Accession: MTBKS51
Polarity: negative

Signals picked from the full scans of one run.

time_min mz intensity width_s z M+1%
13.45 118.931 1.5e1 3 - -
13.46 681.437 1.7e1 3 - -
13.47 199.851 2.7e1 7 - -
13.48 741.475 4.8e1 4 - -
13.48 683.464 3.6e1 12 - -
13.50 144.924 4.0e1 22 - -
13.50 311.167 1.8e1 4 - -
13.50 112.984 1.7e1 5 - -
13.50 118.927 1.2e1 6 - -
13.51 325.184 1.4e1 5 - -
13.51 145.930 1.0e1 6 - -
13.51 184.865 7.1e0 5 - -
13.52 125.899 6.9e0 5 - -
13.53 707.457 3.0e1 5 - -
13.54 174.870 2.5e1 5 - -
13.54 137.009 2.3e1 19 - -
13.54 134.898 2.1e1 5 - -
13.55 114.935 2.3e1 7 - -
13.55 123.905 7.1e0 4 - -
13.56 102.943 2.5e1 4 - -
13.56 815.480 2.2e1 6 - -
13.56 183.019 8.1e0 2 - -
13.57 641.409 9.1e0 4 - -
13.57 162.981 8.1e0 4 - -
13.60 742.472 3.0e1 11 - -
13.60 114.937 2.6e1 12 - -
13.60 709.466 1.6e1 6 - -
13.61 144.922 3.7e1 5 - -
13.61 457.801 7.1e0 6 - -
13.62 274.791 1.0e1 5 - -
13.62 487.289 7.1e0 5 - -
13.63 117.930 4.6e1 21 - -
13.63 112.987 1.8e1 8 - -
13.63 118.931 1.4e1 6 - -
13.63 831.500 1.0e1 3 - -
13.63 715.403 7.9e0 4 - -
13.64 101.935 1.8e1 10 - -
13.64 832.514 6.1e0 3 - -
13.65 199.855 3.1e1 9 - -
13.67 401.803 8.1e0 4 - -
13.67 217.854 4.1e0 3 - -
13.67 707.465 2.9e1 5 - -
13.68 743.484 1.9e1 7 - -
13.68 641.419 1.1e1 5 - -
13.68 169.874 7.1e0 4 - -
13.69 125.930 3.8e1 80 - -
13.69 429.802 8.1e0 3 - -
13.70 683.461 3.5e1 12 - -
13.72 816.514 2.1e1 2 - -
13.72 831.493 1.2e1 3 - -
13.72 293.172 6.1e0 6 - -
13.72 272.791 1.8e1 5 - -
13.75 118.928 1.6e1 4 - -
13.76 200.860 2.3e1 10 - -
13.76 176.862 1.0e1 3 - -
13.78 742.460 2.9e1 5 - -
13.78 136.892 9.1e0 4 - -
13.79 708.470 1.5e1 11 - -
13.80 102.948 2.1e1 5 - -
13.81 815.495 2.6e1 8 - -
13.81 174.867 2.1e1 11 - -
13.81 681.443 2.0e1 8 - -
13.81 101.936 1.5e1 4 - -
13.81 487.282 5.1e0 6 - -
13.82 833.526 1.5e1 6 - -
13.82 113.930 1.4e1 5 - -
13.83 743.468 2.2e1 11 - -
13.83 713.165 1.4e1 4 - -
13.83 339.200 6.1e0 5 - -
13.83 144.924 3.9e1 16 - -
13.83 831.504 9.1e0 8 - -
13.84 134.893 2.3e1 11 - -
13.84 118.930 9.1e0 4 - -
13.85 685.470 1.9e1 4 - -
13.86 833.500 1.6e1 4 - -
13.87 117.928 5.1e1 12 - -
13.87 128.927 9.7e0 8 - -
13.88 325.180 1.2e1 8 - -
13.88 518.964 9.1e0 6 - -
13.88 705.456 7.1e0 3 - -
13.89 816.497 1.4e1 4 - -
13.89 145.928 1.1e1 3 - -
13.89 137.011 2.5e1 13 - -
13.91 118.927 1.9e1 5 - -
13.91 113.925 1.2e1 5 - -
13.91 162.983 9.1e0 6 - -
13.92 172.866 1.2e1 4 - -
13.92 176.858 1.1e1 7 - -
13.92 119.924 4.1e0 5 - -
13.92 103.924 4.1e0 2 - -
13.94 709.494 2.2e1 5 - -
13.96 134.897 2.6e1 15 - -
13.97 129.932 6.1e0 5 - -
13.98 114.936 2.1e1 10 - -
13.98 447.252 1.8e1 5 - -
13.98 325.183 1.6e1 7 - -
13.98 127.932 7.8e0 4 - -
14.00 709.464 2.7e1 13 - -
14.00 743.469 2.4e1 5 - -
14.02 697.468 1.1e1 5 - -
14.02 272.796 1.1e1 4 - -
14.02 641.397 9.2e0 5 - -
14.03 173.936 6.1e0 6 - -
14.04 742.466 3.1e1 5 - -
14.04 136.892 1.0e1 3 - -
14.05 485.286 4.3e1 10 - -
14.05 112.985 1.9e1 16 - -
14.05 134.892 2.3e1 4 - -
14.05 465.328 1.4e1 5 - -
14.05 817.482 8.7e0 5 - -
14.05 657.421 5.2e0 6 - -
14.06 114.938 2.5e1 3 - -
14.06 325.189 2.4e1 4 - -
14.06 113.928 1.5e1 10 - -
14.07 101.935 2.0e1 12 - -
14.08 199.851 3.6e1 7 - -
14.08 114.931 2.3e1 6 - -
14.08 190.858 6.1e0 6 - -
14.10 118.927 2.0e1 3 - -
14.10 128.934 7.1e0 4 - -
14.10 290.781 6.1e0 4 - -
14.11 174.866 2.6e1 7 - -
14.11 759.574 9.1e0 5 - -
14.12 123.907 9.1e0 7 - -
14.13 485.279 3.9e1 14 - -
14.13 815.476 2.8e1 6 - -
14.13 102.935 1.8e1 10 - -
14.13 816.496 1.6e1 4 - -
14.13 118.932 1.6e1 5 - -
14.13 184.862 1.0e1 7 - -
14.15 681.456 2.1e1 3 - -
14.16 743.467 2.3e1 3 - -
14.16 223.028 1.7e1 3 - -
14.16 128.931 8.3e0 4 - -
14.17 926.226 1.0e1 7 - -
14.17 401.809 6.1e0 5 - -
14.19 815.497 3.0e1 11 - -
14.19 637.154 1.6e1 4 - -
14.21 200.856 2.8e1 6 - -
14.21 833.511 2.2e1 6 - -
14.21 447.246 1.3e1 6 - -
14.22 683.461 3.7e1 11 1 62
14.22 742.470 3.5e1 3 - -
14.22 118.927 1.8e1 2 - -
14.22 145.926 1.0e1 5 - -
14.22 172.864 1.0e1 3 - -
14.24 117.929 5.3e1 25 - -
14.24 707.456 3.8e1 8 - -
14.24 477.194 6.7e0 3 - -
14.25 113.927 2.0e1 14 - -
14.25 713.157 1.4e1 7 - -
14.25 135.898 7.1e0 3 - -
14.26 817.493 1.0e1 4 - -
14.27 102.933 2.5e1 4 - -
14.27 114.937 2.2e1 9 - -
14.32 709.470 2.3e1 7 - -
14.33 815.505 2.6e1 3 - -
14.33 137.009 1.9e1 6 - -
14.33 637.144 8.7e0 8 - -
14.33 154.943 5.2e0 7 - -
14.34 174.869 1.7e1 4 - -
14.35 695.425 1.7e1 3 - -
14.35 198.861 6.1e0 4 - -
14.36 743.482 2.2e1 10 - -
14.36 118.927 1.8e1 8 - -
14.38 713.183 1.3e1 5 - -
14.38 686.488 9.1e0 5 - -
14.39 465.331 1.2e1 5 - -
14.40 174.864 2.0e1 4 - -
14.42 708.468 1.8e1 9 - -
14.42 172.867 1.3e1 2 - -
14.42 141.923 9.1e0 3 - -
14.43 683.455 4.6e1 4 - -
14.43 815.502 2.4e1 5 - -
14.43 831.511 1.0e1 3 - -
14.44 485.284 3.3e1 6 - -
14.46 145.928 1.2e1 4 - -
14.47 201.858 1.6e1 6 - -
14.48 117.929 5.0e1 7 - -
14.48 709.473 2.7e1 4 - -
14.49 199.850 3.4e1 3 - -
14.49 485.279 3.2e1 8 - -
14.49 817.490 1.1e1 3 - -
14.49 789.454 9.2e0 4 - -
14.49 457.790 8.1e0 6 - -
14.51 353.206 1.4e1 3 - -
14.51 184.865 8.5e0 5 - -
14.51 327.129 7.1e0 7 - -
14.52 685.476 1.8e1 3 - -
14.53 117.927 5.2e1 10 - -
14.54 518.955 1.2e1 3 - -
14.56 112.987 2.4e1 23 - -
14.56 123.902 9.1e0 10 - -
14.58 137.008 2.2e1 14 - -
14.59 684.467 2.2e1 4 - -
14.59 465.339 2.2e1 3 - -
14.60 274.785 1.4e1 6 - -
14.60 176.863 1.2e1 5 - -
14.60 805.596 1.2e1 4 - -
14.60 834.498 9.1e0 4 - -
14.62 325.181 3.6e1 4 - -
14.62 685.480 2.6e1 4 - -
14.63 199.854 4.2e1 8 - -
14.63 655.419 4.1e1 9 - -
14.63 299.783 7.1e0 3 - -
14.64 172.871 1.1e1 2 - -
14.65 197.863 9.1e0 7 - -
14.67 174.868 2.4e1 4 - -
14.68 743.491 2.8e1 9 - -
14.71 681.447 4.1e1 14 - -
14.71 485.280 3.3e1 5 - -
14.71 176.860 1.6e1 5 - -
14.71 805.623 1.3e1 3 - -
14.71 325.187 3.8e1 6 - -
14.71 118.928 1.8e1 8 - -
14.71 127.931 8.7e0 6 - -
14.73 714.175 1.0e1 4 - -
14.74 709.480 3.5e1 3 - -
14.74 136.893 2.0e1 14 - -
14.75 137.013 1.8e1 5 - -
14.76 142.928 1.1e1 4 - -
14.76 104.933 6.0e0 5 - -
14.76 272.800 1.2e1 4 - -
14.76 126.935 8.1e0 4 - -
14.78 485.283 2.8e1 3 - -
14.78 183.861 8.1e0 5 - -
14.80 145.928 1.5e1 9 - -
14.81 815.486 3.1e1 4 - -
14.81 113.928 2.1e1 20 - -
14.82 216.858 2.1e1 6 - -
14.82 809.447 9.1e0 7 - -
14.83 816.480 1.7e1 7 - -
14.83 276.789 1.1e1 4 - -
14.85 685.470 3.2e1 6 - -
14.85 118.926 2.6e1 5 - -
14.86 683.472 5.6e1 5 - -
14.86 815.499 3.3e1 4 - -
14.86 184.866 1.5e1 6 - -
14.87 216.854 2.3e1 7 - -
14.87 705.461 1.3e1 3 - -
14.87 263.163 7.1e0 3 - -
14.88 101.933 2.9e1 23 - -
14.90 102.934 2.6e1 11 - -
14.90 293.178 1.2e1 5 - -
14.91 274.794 1.9e1 4 - -
14.92 184.862 1.6e1 9 - -
14.93 697.473 1.7e1 8 - -
14.93 709.469 2.8e1 9 - -
14.93 118.927 2.5e1 9 - -
14.93 183.862 1.2e1 7 - -
14.93 966.788 1.0e1 6 - -
14.94 216.849 2.7e1 4 - -
14.95 742.469 3.8e1 23 - -
14.95 123.902 1.2e1 8 - -
14.95 129.937 9.9e0 8 - -
14.96 101.936 4.1e1 5 - -
14.96 708.468 2.6e1 8 - -
14.96 146.932 1.1e1 4 - -
14.96 202.864 7.1e0 4 - -
14.98 966.788 1.0e1 6 - -
14.98 925.232 2.1e1 5 - -
14.98 127.927 1.2e1 6 - -
14.99 174.866 2.7e1 5 - -
14.99 926.224 1.7e1 6 - -
15.00 815.492 3.2e1 11 - -
15.00 145.927 1.4e1 4 - -
15.00 189.851 1.1e1 6 - -
15.01 190.861 1.6e1 4 - -
15.01 172.864 1.3e1 7 - -
15.02 126.931 9.1e0 4 - -
15.02 137.013 9.1e0 6 - -
15.03 216.859 3.5e1 5 - -
15.03 486.285 1.2e1 6 - -
15.03 695.509 1.0e1 4 - -
15.04 134.896 3.2e1 13 - -
15.04 374.715 1.6e1 6 - -
15.04 799.457 1.4e1 3 - -
15.04 713.516 1.4e1 5 - -
15.06 743.475 3.0e1 11 - -
15.07 176.862 2.0e1 7 - -
15.07 726.559 8.1e0 5 - -
15.08 325.184 3.8e1 12 - -
15.09 274.795 3.9e1 3 - -
15.09 531.118 1.2e1 5 - -
15.11 667.237 2.3e1 6 - -
15.11 451.327 2.2e1 5 - -
15.12 486.288 1.7e1 3 - -
15.12 316.771 1.1e1 4 - -
15.13 980.767 1.3e1 3 - -
15.14 681.440 2.8e1 4 - -
15.15 711.493 2.8e1 5 - -
15.15 276.784 2.2e1 6 - -
15.15 744.471 1.4e1 7 - -
15.16 197.862 1.6e1 7 - -
15.17 815.492 3.9e1 5 - -
15.17 325.188 3.5e1 4 - -
15.19 742.480 4.5e1 11 1 69
15.20 118.929 3.3e1 6 - -
15.20 127.929 1.1e1 4 - -
15.20 283.779 2.2e1 12 - -
15.20 184.861 2.1e1 6 - -
15.20 172.867 2.0e1 6 - -
15.21 299.777 2.3e1 7 - -
15.21 686.476 2.0e1 7 - -
15.22 174.867 3.9e1 23 - -
15.22 816.494 2.3e1 7 - -
15.22 705.452 1.5e1 6 - -
15.23 713.166 3.5e1 5 - -
15.23 293.182 2.2e1 5 - -
15.24 125.929 4.7e1 7 - -
15.25 272.796 2.5e1 4 - -
15.25 687.490 1.4e1 13 - -
15.26 967.820 1.2e1 5 - -
15.27 145.923 2.0e1 5 - -
15.28 174.866 4.7e1 8 - -
15.28 134.898 3.5e1 6 - -
15.28 392.704 1.6e1 4 - -
15.29 213.873 1.1e1 5 - -
15.30 125.931 5.6e1 104 - -
15.30 461.119 3.4e1 4 - -
15.30 925.234 3.1e1 9 - -
15.30 299.777 1.7e1 5 - -
15.31 396.267 2.2e1 6 - -
15.31 697.482 2.0e1 4 - -
15.31 685.489 3.4e1 5 - -
15.31 284.784 9.7e0 4 - -
15.32 681.444 3.3e1 9 - -
15.32 134.895 2.8e1 7 - -
15.32 390.708 1.8e1 3 - -
15.33 113.928 4.4e1 30 - -
15.33 112.987 4.2e1 26 - -
15.33 118.930 3.5e1 14 - -
15.33 201.861 3.0e1 3 - -
15.34 114.936 5.1e1 25 - -
15.34 476.177 1.4e1 6 - -
15.35 485.283 3.7e1 2 - -
15.35 711.501 3.0e1 7 - -
15.35 669.505 2.1e1 3 - -
15.35 300.772 1.1e1 3 - -
15.36 742.467 3.2e1 9 - -
15.36 925.214 2.9e1 4 - -
15.36 176.857 1.9e1 5 - -
15.36 299.787 2.0e1 6 - -
15.36 457.316 1.4e1 3 - -
15.37 172.866 1.6e1 6 - -
15.37 190.860 1.4e1 11 - -
15.38 965.768 2.7e1 9 - -
15.39 274.794 4.2e1 7 - -
15.39 592.262 2.7e1 6 - -
15.39 966.803 2.6e1 7 - -
15.39 272.794 2.6e1 3 - -
15.39 691.552 1.1e1 4 - -
15.41 709.480 3.8e1 5 - -
15.41 1119.853 2.3e1 5 - -
15.41 141.930 1.6e1 4 - -
15.41 1135.847 1.0e1 4 - -
15.42 641.398 2.9e1 5 - -
15.42 396.262 2.2e1 4 - -
15.43 815.493 4.1e1 6 - -
15.43 390.716 1.5e1 4 - -
15.44 485.278 3.8e1 5 - -
15.44 293.176 2.7e1 5 - -
15.44 102.935 2.4e1 22 - -
15.44 951.758 1.4e1 4 - -
15.45 374.709 2.6e1 6 - -
15.45 145.926 1.6e1 7 - -
15.46 274.788 4.2e1 5 - -
15.46 118.931 3.7e1 17 - -
15.47 172.879 1.5e1 6 - -
15.47 299.781 2.3e1 3 - -
15.47 373.720 1.3e1 4 - -
15.48 176.866 1.8e1 4 - -
15.48 292.773 1.4e1 3 - -
15.48 635.355 8.1e0 4 - -
15.49 190.858 1.4e1 6 - -
15.49 183.858 1.4e1 8 - -
15.49 720.512 1.1e1 4 - -
15.50 681.442 3.0e1 3 - -
15.50 713.165 2.5e1 3 - -
15.51 805.611 3.0e1 17 - -
15.51 136.893 2.1e1 3 - -
15.52 272.794 2.5e1 5 - -
15.52 966.791 2.3e1 3 - -
15.53 113.931 3.7e1 4 - -
15.53 102.939 2.7e1 5 - -
15.53 965.775 2.7e1 6 - -
15.53 276.792 2.4e1 5 - -
15.53 1120.848 2.3e1 6 - -
15.53 273.782 1.3e1 4 - -
15.54 216.853 5.2e1 4 - -
15.54 965.805 2.6e1 5 - -
15.54 759.615 1.4e1 6 - -
15.55 480.373 3.1e1 6 - -
15.55 713.502 2.3e1 5 - -
15.55 358.729 1.4e1 3 - -
15.56 719.484 1.6e1 4 - -
15.56 190.862 1.0e1 4 - -
15.57 741.469 6.0e1 21 - -
15.57 485.282 3.9e1 8 - -
15.57 174.864 3.7e1 4 - -
